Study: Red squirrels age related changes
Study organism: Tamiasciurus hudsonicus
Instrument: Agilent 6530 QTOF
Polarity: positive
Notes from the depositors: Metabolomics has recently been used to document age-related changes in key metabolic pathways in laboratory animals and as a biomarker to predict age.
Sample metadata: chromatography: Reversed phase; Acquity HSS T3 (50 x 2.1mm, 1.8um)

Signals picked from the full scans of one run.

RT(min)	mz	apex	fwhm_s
8.04	589.886	8.1e3	5
8.04	590.088	7.5e3	5
8.04	211.144	6.9e3	4
8.04	590.288	4.3e3	5
8.06	531.779	3.3e3	7
8.07	371.229	7.9e3	4
8.08	388.251	1.0e4	5
8.08	128.107	4.1e3	8
8.08	531.530	3.2e3	7
8.09	256.111	1.6e4	5
8.09	238.101	3.6e3	5
8.10	674.373	3.3e3	5
8.11	405.226	7.4e3	4
8.11	405.026	5.3e3	5
8.11	405.427	3.8e3	5
8.12	622.055	8.1e3	5
8.13	621.804	6.8e3	4
8.13	559.804	5.4e3	5
8.13	559.555	4.9e3	5
8.13	203.035	3.3e3	7
8.18	126.979	3.8e3	124
8.25	260.679	2.3e4	4
8.25	321.673	2.0e4	5
8.25	169.120	8.4e3	5
8.25	541.778	8.2e3	5
8.25	366.845	4.9e3	4
8.25	330.172	3.1e3	6
8.26	419.241	9.7e3	5
8.26	253.641	7.5e3	5
8.26	211.144	7.4e3	5
8.26	210.125	6.4e3	5
8.30	378.540	4.6e3	4
8.32	253.098	4.1e3	4
8.32	126.980	3.5e3	3
8.35	409.204	3.3e3	4
8.42	678.366	3.4e3	4
8.43	360.858	5.2e3	4
8.44	366.861	2.2e4	4
8.44	379.510	3.4e3	5
8.47	197.079	7.1e3	5
